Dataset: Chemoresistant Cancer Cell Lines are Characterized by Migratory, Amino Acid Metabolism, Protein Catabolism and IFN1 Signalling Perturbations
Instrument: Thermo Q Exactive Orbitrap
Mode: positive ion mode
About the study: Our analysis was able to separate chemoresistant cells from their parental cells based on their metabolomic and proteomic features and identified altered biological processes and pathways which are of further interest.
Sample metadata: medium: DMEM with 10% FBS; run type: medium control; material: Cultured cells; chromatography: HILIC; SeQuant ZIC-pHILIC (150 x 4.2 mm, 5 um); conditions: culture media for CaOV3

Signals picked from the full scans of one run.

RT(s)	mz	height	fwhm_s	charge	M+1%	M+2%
32	145.003	3.8e6	11	-	-	-
62	145.002	3.6e6	20	-	-	-
157	145.001	4.2e6	6	-	-	-
166	373.233	3.4e6	156	-	-	-
185	934.640	1.5e7	9	1	52	18
185	990.666	3.5e6	10	1	84	31
186	654.332	8.2e6	12	1	42	-
187	1194.820	2.3e7	11	1	89	37
187	490.344	1.7e7	10	1	31	11
187	473.319	1.2e7	13	1	36	-
187	801.552	7.6e6	10	1	57	24
187	618.313	6.2e6	9	1	48	55
187	586.439	5.9e6	10	1	46	-
187	839.337	4.0e6	18	-	-	-
187	1210.814	3.8e6	9	-	-	-
188	680.479	2.6e8	12	1	47	11
188	663.454	6.5e7	12	-	-	-
188	709.378	1.7e7	18	1	51	-
188	674.461	9.0e6	11	1	41	13
188	1070.756	6.9e6	7	1	58	31
188	403.233	3.9e6	17	-	-	-
189	750.406	1.3e8	18	1	48	55
189	391.284	6.3e7	15	1	27	-
189	743.640	8.3e6	18	1	36	-
189	507.370	5.5e6	14	2	55	-
189	530.479	4.7e6	8	1	45	-
189	441.832	4.4e6	12	2	39	-
189	841.337	4.0e6	20	1	41	-
189	885.595	3.5e6	14	1	36	-
190	776.572	2.5e7	14	1	43	15
190	820.599	1.7e7	14	1	46	15
190	840.567	1.4e7	14	1	51	20
190	864.625	1.0e7	12	1	48	-
190	711.377	9.3e6	21	1	48	-
190	149.023	7.9e6	33	-	-	-
190	1000.789	7.1e6	9	1	66	25
190	485.356	7.1e6	12	2	54	-
190	908.651	6.2e6	13	1	66	-
191	664.461	8.6e7	15	1	37	8
191	708.488	4.9e7	15	1	39	11
191	688.520	4.1e7	14	1	37	10
191	752.512	3.4e7	14	1	43	12
191	586.540	3.1e7	29	1	37	9
191	732.547	3.1e7	14	1	39	-
191	796.541	2.2e7	14	1	46	14
191	647.458	2.0e7	12	1	47	-
191	742.637	1.9e7	20	-	-	-
191	463.343	1.1e7	8	2	44	-
191	441.330	1.1e7	11	1	16	-
191	558.509	6.6e6	13	1	45	-
191	419.316	5.2e6	13	2	40	-
191	451.314	5.1e6	12	1	20	-
191	952.677	4.4e6	11	-	-	-
191	502.315	3.6e6	10	1	32	-
191	928.619	3.4e6	14	1	56	-
192	620.436	7.4e7	16	1	36	9
192	644.494	4.6e7	15	1	34	10
192	884.594	7.3e6	12	-	-	-
192	568.373	5.4e6	15	-	-	-
192	551.503	5.1e6	21	-	-	-
192	746.216	5.0e6	14	1	33	-
192	741.638	4.3e6	23	-	-	-
192	529.382	3.6e6	14	-	-	-
193	576.411	7.6e7	19	1	35	8
193	600.468	4.8e7	17	1	35	8
193	301.215	1.4e7	15	1	15	-
195	512.416	4.7e7	23	1	30	6
195	734.561	4.1e6	38	-	-	-
196	532.385	7.5e7	20	1	31	6
196	584.397	6.7e7	15	1	32	13
196	556.442	4.9e7	18	1	34	7
196	468.390	4.3e7	23	1	27	-
196	284.188	1.4e7	14	1	17	-
196	451.383	5.0e6	23	-	-	-
196	675.675	4.6e6	24	1	53	-
197	488.358	5.9e7	24	1	31	-
197	339.345	3.3e7	37	1	12	-
197	567.371	1.8e7	15	-	-	-
199	444.332	4.0e7	27	1	27	6
199	810.599	3.4e6	33	-	-	-
199	425.367	8.7e6	28	-	-	-
199	226.180	4.3e6	25	-	-	-
200	377.345	2.2e7	32	1	18	-
200	400.306	1.9e7	29	-	-	-
200	341.304	9.4e6	25	1	27	-
200	696.648	3.5e6	23	-	-	-
200	770.544	3.4e6	17	-	-	-
201	338.342	1.3e8	39	-	-	-
201	380.337	2.2e7	28	1	26	-
201	355.368	8.0e6	38	-	-	-
201	391.323	4.8e6	21	-	-	-
202	336.328	3.6e6	30	-	-	-
203	424.363	3.3e7	27	-	-	-
204	401.309	4.5e6	27	-	-	-
205	768.537	2.6e7	23	1	59	-
205	450.379	1.5e7	29	-	-	-
205	373.295	6.9e6	23	1	24	-
205	701.558	3.8e6	20	-	-	-
206	393.286	3.0e8	31	1	25	3
206	422.348	1.8e7	29	-	-	-
206	704.577	6.9e6	39	1	40	-
206	392.337	3.8e6	23	-	-	-
207	390.321	2.1e7	23	-	-	-
207	355.284	6.7e6	24	-	-	-
208	376.259	5.4e7	32	1	23	-
208	387.310	7.4e6	16	1	26	-
209	614.571	2.0e7	45	1	38	11
209	760.584	1.3e7	47	-	-	-
209	356.279	1.1e7	27	-	-	-
209	423.351	4.6e6	25	-	-	-
209	686.573	3.4e7	46	1	40	11
209	685.577	7.9e6	42	-	-	-
210	703.574	1.6e7	36	-	-	-
210	336.310	1.1e7	24	1	26	-
210	313.273	8.5e6	31	1	20	-
210	713.608	8.3e6	71	-	-	-
210	286.238	6.6e6	24	1	20	-
210	788.613	6.5e6	67	1	46	-
210	374.326	4.3e6	22	-	-	-
210	357.301	4.2e6	24	-	-	-
210	375.310	3.7e6	21	-	-	-
211	376.342	9.8e7	32	-	-	-
211	348.311	5.1e7	23	1	21	2
211	359.315	4.0e7	27	1	25	-
211	714.605	3.2e7	74	1	45	12
211	331.284	2.8e7	27	1	20	-
211	761.587	6.6e6	46	1	36	-
212	279.159	8.6e6	32	-	-	-
212	658.543	3.8e6	24	-	-	-
212	406.212	3.6e6	18	-	-	-
213	404.206	6.9e7	23	-	-	-
214	387.180	2.0e7	23	-	-	-
216	405.210	1.9e7	22	-	-	-
216	414.286	6.8e6	31	-	-	-
217	367.132	3.8e8	10	1	19	4
217	388.183	5.4e6	19	-	-	-
217	389.115	3.9e6	9	-	-	-
218	524.371	5.7e7	33	-	-	-
219	272.186	9.5e6	10	1	21	-
219	642.602	3.5e6	70	-	-	-
220	525.375	1.6e7	34	1	23	-
220	523.359	1.1e7	31	-	-	-
220	420.202	4.8e6	24	-	-	-
220	436.196	4.2e6	20	-	-	-
221	288.253	8.7e6	25	-	-	-
221	255.159	4.1e6	10	1	17	-
222	211.109	6.2e6	9	-	-	-
222	382.301	3.7e6	58	-	-	-
223	408.310	7.1e6	15	1	30	-
224	228.196	1.6e7	19	1	14	-
224	353.266	1.0e7	59	-	-	-
224	510.356	5.0e6	29	-	-	-
225	419.169	6.5e6	22	-	-	-
227	522.356	3.4e7	31	-	-	-
227	224.186	5.3e7	11	1	13	2
228	207.159	6.5e7	12	1	11	2
229	380.163	5.3e6	10	1	22	-
229	186.112	4.0e6	13	-	-	-
230	335.106	4.3e8	11	1	19	4
230	352.132	1.7e8	11	1	20	-
230	160.043	1.3e8	11	1	7	5
230	496.340	7.5e7	29	1	27	5
230	176.070	5.1e7	11	1	11	-
230	691.185	5.8e6	10	1	38	23
231	686.230	1.5e7	8	1	42	17
231	91.055	9.1e6	11	1	13	-
231	114.037	7.4e6	11	-	-	-
231	608.385	4.3e6	15	1	30	-
232	357.088	2.6e7	14	1	22	-
233	354.128	7.7e6	12	-	-	-
233	744.425	7.3e6	9	1	48	14
233	211.097	3.4e6	10	-	-	-
234	307.111	5.1e6	11	1	22	13
235	564.359	5.9e6	16	-	-	-
235	149.060	3.4e6	13	-	-	-
236	251.185	3.5e6	14	-	-	-
238	520.334	9.3e6	16	1	25	-
239	357.278	2.5e7	18	1	25	4
239	785.591	1.5e7	14	1	64	21
239	768.634	1.2e7	19	1	51	17
239	172.097	1.0e7	13	-	-	-
239	802.618	3.9e6	13	-	-	-
240	410.326	1.2e8	18	1	27	-
240	476.307	1.2e7	15	1	23	-
240	740.604	8.8e6	19	1	50	-
242	244.191	2.1e7	10	1	14	-
242	226.180	8.1e6	11	-	-	-
243	309.127	1.5e7	13	1	22	-
243	412.333	5.4e6	20	1	17	-
244	558.454	6.4e6	9	1	29	-
244	586.486	4.7e6	8	1	26	-
245	432.280	1.7e7	14	1	21	-
249	192.102	3.5e6	12	-	-	-
251	388.254	2.3e7	11	1	18	3
251	680.520	4.6e6	30	-	-	-
251	343.295	4.1e6	20	-	-	-
256	259.220	6.4e6	10	-	-	-
257	344.228	2.8e7	10	1	16	3
258	340.259	2.5e7	26	2	45	-
258	502.711	8.1e6	59	1	13	88
259	490.286	3.6e6	9	1	22	-
263	300.202	3.1e7	8	1	13	-
263	500.713	3.8e6	34	-	-	-
264	453.344	5.8e7	24	1	27	5
264	446.259	8.1e6	5	1	22	-
264	283.175	6.8e6	8	-	-	-
265	352.132	6.3e7	5	1	18	4
265	244.201	3.6e7	5	-	-	-
265	470.370	2.0e7	24	1	26	-
265	394.173	4.3e6	4	-	-	-
265	324.220	4.1e6	19	-	-	-
265	234.206	3.7e6	6	-	-	-
265	184.061	3.5e6	5	-	-	-
266	256.175	3.9e7	4	1	14	2
266	239.149	3.6e7	4	1	11	2
266	302.196	2.4e7	4	1	18	-
266	402.234	1.7e7	4	1	16	-
266	325.121	1.7e7	5	1	16	-
266	454.110	1.0e7	5	1	23	-
266	202.086	7.0e6	4	-	-	-
266	314.181	2.6e7	4	-	-	-
266	599.401	2.2e7	4	1	36	8
266	358.207	2.1e7	5	1	16	-
266	515.170	2.0e7	4	1	29	-
266	425.138	1.2e7	4	1	22	-
266	616.428	5.3e6	4	-	-	-
266	350.148	4.4e6	4	-	-	-
266	372.249	4.2e6	4	-	-	-
266	402.211	3.9e6	4	-	-	-
266	169.086	3.7e6	5	-	-	-
266	378.177	3.7e6	5	-	-	-
266	243.134	3.4e6	4	-	-	-
267	194.081	7.2e7	5	1	12	-
267	195.123	2.0e7	5	1	8	-
267	212.149	4.0e6	5	-	-	-
268	227.175	1.5e8	9	1	13	13
269	178.086	5.1e6	73	-	-	-
270	381.297	1.3e7	27	-	-	-
274	270.155	6.2e6	8	1	13	-
278	481.211	7.1e6	15	1	27	6
286	373.233	1.0e8	21	1	21	3
286	180.066	7.8e6	15	1	10	-
288	615.403	8.2e6	22	-	-	-
289	174.076	1.1e7	13	-	-	-
289	128.071	7.9e6	12	-	-	-
289	349.264	5.3e6	36	-	-	-
295	145.002	3.5e6	11	-	-	-
296	234.077	4.7e6	78	1	9	-
301	121.966	4.7e6	99	-	-	-
304	171.113	6.6e6	81	-	-	-
310	212.095	8.3e7	73	1	9	5
310	114.091	3.0e7	57	1	8	-
314	118.086	7.3e6	107	1	8	-
315	353.116	7.7e7	46	1	18	4
317	309.127	4.5e6	55	-	-	-
317	375.098	1.1e7	63	-	-	-
317	145.979	4.1e6	125	-	-	-
318	144.970	4.2e6	127	-	-	-
319	132.102	3.7e6	143	-	-	-
320	144.973	3.5e6	33	-	-	-
322	144.960	4.1e6	9	-	-	-
324	144.982	5.1e8	140	-	-	-
324	146.980	2.4e8	140	1	5	-
327	103.955	2.5e7	128	-	-	-
329	144.994	4.3e6	122	-	-	-
331	233.915	1.3e8	146	-	-	-
331	237.911	2.8e7	147	-	-	-
331	105.954	1.2e7	123	-	-	-
334	145.985	2.3e7	130	-	-	-
334	180.066	4.7e6	38	-	-	-
335	235.913	1.2e8	147	-	-	-
335	192.888	8.2e6	147	-	-	-
342	234.919	7.2e6	143	-	-	-
343	194.886	7.4e6	144	-	-	-
343	236.917	6.4e6	135	-	-	-
347	283.818	5.5e6	197	-	-	-
362	324.845	8.3e7	228	-	-	-
362	326.844	3.8e7	226	1	8	17
365	281.820	4.1e6	124	-	-	-
368	322.847	6.5e7	226	1	7	-
368	325.849	6.0e6	209	-	-	-
388	413.778	3.7e7	114	1	10	68
388	417.775	8.6e6	112	-	-	-
389	506.708	7.3e6	68	-	-	-
404	411.780	2.2e7	133	-	-	-
404	502.711	1.5e7	78	-	-	-
405	504.709	1.4e7	70	1	11	-
406	500.713	6.7e6	76	1	14	-
407	593.642	6.5e6	55	1	15	-
414	595.640	3.6e6	61	1	15	-
415	387.249	3.9e6	27	1	28	-
417	591.644	5.5e6	65	-	-	-
418	341.764	3.7e6	17	-	-	-
419	410.326	1.4e7	18	1	26	4
421	679.511	1.7e8	15	1	40	10
421	470.370	1.0e8	15	1	27	4
421	696.537	3.3e7	15	1	45	10
421	475.325	9.4e6	11	1	22	-
421	701.493	8.4e6	11	1	51	-
422	453.343	3.2e8	15	1	28	5
422	340.259	2.1e8	22	2	38	-
422	453.845	1.3e7	13	-	-	-
422	244.201	8.0e6	6	-	-	-
423	227.175	4.7e8	6	1	13	3
423	302.196	7.8e6	5	-	-	-
423	326.378	6.1e6	6	1	25	-
424	352.132	4.5e7	5	1	17	-
424	325.121	1.0e7	4	1	16	-
424	151.097	9.2e6	5	-	-	-
424	218.212	6.1e6	10	1	17	-
424	168.123	5.5e6	5	-	-	-
424	402.234	3.4e6	5	-	-	-
425	355.063	1.5e8	5	1	22	4
425	194.081	7.2e7	5	1	11	-
425	211.108	6.0e6	5	-	-	-
425	358.207	4.5e6	5	-	-	-
425	332.331	3.8e6	5	-	-	-
426	180.066	3.2e7	5	1	10	-
426	515.170	2.7e7	4	1	29	7
426	174.055	1.0e7	4	-	-	-
426	314.181	9.6e6	4	-	-	-
426	287.124	8.1e6	5	-	-	-
426	454.110	8.0e6	4	-	-	-
426	181.108	7.3e6	4	-	-	-
426	208.154	4.7e6	4	-	-	-
426	105.034	4.7e6	4	-	-	-
426	393.261	3.4e6	4	-	-	-
427	123.055	9.2e8	5	1	6	-
427	174.076	1.7e7	5	1	6	-
427	425.138	1.4e7	4	1	25	-
427	128.071	1.4e7	4	-	-	-
427	270.155	1.1e7	4	-	-	-
427	413.288	7.3e6	5	-	-	-
427	190.050	7.1e6	4	-	-	-
427	202.144	6.6e6	4	-	-	-
427	279.091	6.5e6	5	-	-	-
427	599.401	6.2e6	11	1	36	-
427	124.052	5.7e6	5	-	-	-
427	253.128	4.6e6	4	-	-	-
427	146.060	4.4e6	4	-	-	-
427	372.249	3.4e6	4	-	-	-
428	167.093	2.4e8	6	1	8	-
428	199.988	4.4e6	6	-	-	-
430	263.096	1.4e7	10	1	15	-
435	246.170	3.6e6	18	-	-	-
442	202.180	7.7e6	25	-	-	-
443	144.992	3.7e6	89	-	-	-
460	273.029	4.3e6	15	-	-	-
460	170.057	3.4e6	9	-	-	-
461	347.140	3.4e6	10	-	-	-
463	152.071	2.3e7	14	1	11	-
464	170.081	4.7e8	14	1	9	1
464	134.060	8.4e6	14	-	-	-
464	361.962	5.9e6	12	1	14	66
469	615.403	1.1e7	22	1	44	12
469	373.233	5.0e6	56	-	-	-
471	196.064	2.0e7	16	1	7	5
476	481.211	9.2e6	16	1	27	-
477	232.154	1.0e7	18	1	15	-
482	402.126	3.5e6	26	-	-	-
491	242.100	4.9e6	39	-	-	-
492	112.087	3.7e6	77	-	-	-
493	134.081	5.5e6	12	-	-	-
499	220.082	1.4e7	12	1	10	-
500	467.196	3.4e6	15	1	28	-
500	234.077	6.8e6	34	-	-	-
507	251.077	3.7e6	14	-	-	-
509	228.268	2.2e8	60	1	16	1
509	375.098	9.9e6	61	1	22	6
509	144.963	4.0e6	13	-	-	-
512	220.118	1.3e8	15	1	10	68
513	214.082	5.8e6	16	-	-	-
516	574.225	1.1e7	12	1	34	-
517	353.116	4.4e8	15	1	19	4
517	705.225	4.9e7	13	1	36	18
517	727.207	9.7e6	19	1	38	-
518	309.126	1.8e7	15	1	22	5
518	160.042	5.6e6	15	-	-	-
520	245.095	1.1e7	17	-	-	-
520	597.205	4.9e6	14	1	38	16
521	198.087	6.7e7	16	1	9	-
522	564.204	3.5e6	22	1	32	-
529	213.099	1.1e7	98	-	-	-
533	205.082	3.6e7	13	1	7	-
533	188.055	8.1e6	14	1	9	-
533	227.064	3.6e6	12	-	-	-
535	290.123	1.8e7	16	1	17	-
535	328.139	4.5e6	26	-	-	-
537	218.139	8.9e6	14	1	11	-
538	144.994	3.6e6	182	-	-	-
541	146.081	1.8e7	16	-	-	-
541	145.001	4.1e6	5	-	-	-
545	147.984	9.9e6	184	-	-	-
547	103.955	2.3e7	193	-	-	-
547	105.954	1.0e7	427	-	-	-
547	171.076	8.2e6	16	1	9	-
551	144.066	4.6e6	32	-	-	-
551	112.087	3.7e6	80	-	-	-
552	373.233	3.7e7	48	1	22	-
553	114.057	3.7e6	7	-	-	-
